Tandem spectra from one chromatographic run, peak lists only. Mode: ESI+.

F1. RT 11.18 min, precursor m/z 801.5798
Vs, above 60% of base peak: m/z 801.5756
S, 25-60%: m/z 184.0714
M, 5-25%: m/z 192.1042; 213.1281; 215.1505; 262.2485; 280.1234; 459.3123; 551.4176; 579.3575; 665.5006; 720.0255; 797.5385; 799.6000
W, below 5%: m/z 255.0630; 295.1103; 410.3837; 445.2580; 518.4496; 520.2944; 621.5798; 711.5052

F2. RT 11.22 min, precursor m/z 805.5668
Vs, above 60% of base peak: m/z 802.5851
S, 25-60%: m/z 801.5962; 803.5726
M, 5-25%: m/z 184.0745; 185.0198; 191.0666; 191.1783; 210.0836; 241.0511; 245.1159; 261.1803; 262.2231; 289.2708; 301.1383; 413.3737; 477.4413; 481.3522; 673.4434; 690.4283; 702.6724; 737.5461; 746.5860

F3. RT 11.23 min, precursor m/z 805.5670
Vs, above 60% of base peak: m/z 801.5768; 802.5863; 803.5569
S, 25-60%: m/z 184.0741; 803.6034
M, 5-25%: m/z 186.0786; 295.2216; 297.1515; 311.3020; 377.3172; 397.2159; 397.2511; 406.3023; 461.5009; 507.4050; 563.4763; 583.4264; 643.5126; 692.4814; 737.6312; 743.5593; 803.4840

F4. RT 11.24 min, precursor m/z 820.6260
Vs, above 60% of base peak: m/z 820.6318
S, 25-60%: m/z 817.5739; 818.5850
M, 5-25%: m/z 185.1190; 207.0340; 210.0755; 221.1508; 283.0909; 400.1268; 441.3783; 521.4141; 536.3718; 554.0109; 577.3575; 579.3671; 623.5779; 705.5026; 758.5416; 764.1701; 800.3839; 816.6223; 818.4016

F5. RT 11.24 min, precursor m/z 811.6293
Vs, above 60% of base peak: m/z 210.0770
M, 5-25%: m/z 170.0536; 182.0764; 184.0733; 196.1054; 211.0821; 215.1768; 235.0537; 236.0257; 237.1126; 250.1406; 263.0870; 314.1731; 530.3465; 573.4860; 675.3058; 777.5095; 794.6508; 807.6166; 808.6577; 809.6164; 811.6228

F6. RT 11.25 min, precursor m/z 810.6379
Vs, above 60% of base peak: m/z 210.0746
S, 25-60%: m/z 211.0754
M, 5-25%: m/z 182.0807; 234.0885; 235.0613; 236.0288; 259.2534; 274.1993; 293.1685; 309.2881; 318.2129; 433.3146; 473.3073; 479.3687; 491.3803; 573.4852; 762.4811; 807.5672; 807.6171; 808.5692; 808.6268; 810.6404

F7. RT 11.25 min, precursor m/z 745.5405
Vs, above 60% of base peak: m/z 745.5510
S, 25-60%: m/z 433.3042; 434.3211; 741.5135; 743.5159; 743.5616
M, 5-25%: m/z 177.1537; 181.0532; 233.1910; 268.1304; 279.1402; 284.2598; 487.3046; 524.3141; 575.5125; 620.4205; 658.4395; 708.6374; 712.5463; 727.5164; 728.5375; 742.8434

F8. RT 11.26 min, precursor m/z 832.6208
Vs, above 60% of base peak: m/z 832.6177
M, 5-25%: m/z 210.0752; 280.2607; 632.5931; 650.6081; 705.4977; 706.5209; 830.6206
W, below 5%: m/z 197.0792; 199.1476; 211.0772; 256.0941; 262.2521; 280.1518; 579.3568; 579.3862; 614.5831; 651.5969; 652.6066; 675.5197; 770.5781; 802.5825

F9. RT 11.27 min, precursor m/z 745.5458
Vs, above 60% of base peak: m/z 742.4943; 745.5423
S, 25-60%: m/z 178.1687; 201.1668; 274.1714; 297.2095; 377.2630; 433.3082; 434.3430; 617.4601; 657.4407; 663.4334; 743.5092; 743.5466; 743.6011
M, 5-25%: m/z 337.2291; 615.3796; 658.4469; 678.4019; 704.4813; 723.6450; 726.1655

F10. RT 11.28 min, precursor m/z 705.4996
Vs, above 60% of base peak: m/z 453.2173; 579.3613; 705.5052
S, 25-60%: m/z 580.3613
M, 5-25%: m/z 322.1676; 327.0803; 350.1585; 411.3660; 439.2106; 454.2196; 455.2332; 462.2847; 564.5012; 565.3315; 581.3654; 593.3950; 702.5880; 703.5754
W, below 5%: m/z 470.2980; 495.3797; 563.5041; 595.9783

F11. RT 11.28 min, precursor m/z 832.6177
Vs, above 60% of base peak: m/z 832.6188
M, 5-25%: m/z 210.0774; 257.1161; 280.2607; 355.0698; 356.0742; 615.4578; 633.5920; 650.6088; 651.6078; 705.5060; 802.6068; 803.5955; 829.6138; 829.6396; 830.6239
W, below 5%: m/z 197.1275; 316.1682; 445.2363; 461.2820; 503.3251; 638.6327

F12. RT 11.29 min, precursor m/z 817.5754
Vs, above 60% of base peak: m/z 817.5760
M, 5-25%: m/z 219.0237; 239.0546; 245.1356; 298.2712; 327.1415; 352.2437; 521.4239; 535.3629; 561.3672; 571.4249; 579.3695; 638.6216; 639.4933; 705.4983; 706.5179; 710.9462; 737.5131; 784.8542; 813.5808; 814.5471; 815.5986

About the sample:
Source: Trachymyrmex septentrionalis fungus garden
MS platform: maXis
Study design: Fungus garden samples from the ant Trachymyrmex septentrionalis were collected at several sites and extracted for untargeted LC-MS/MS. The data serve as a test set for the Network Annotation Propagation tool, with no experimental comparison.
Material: fungus garden
Extract: dichloromethane/methanol
Method: C18 reversed phase, ESI, maXis Q-TOF
Project: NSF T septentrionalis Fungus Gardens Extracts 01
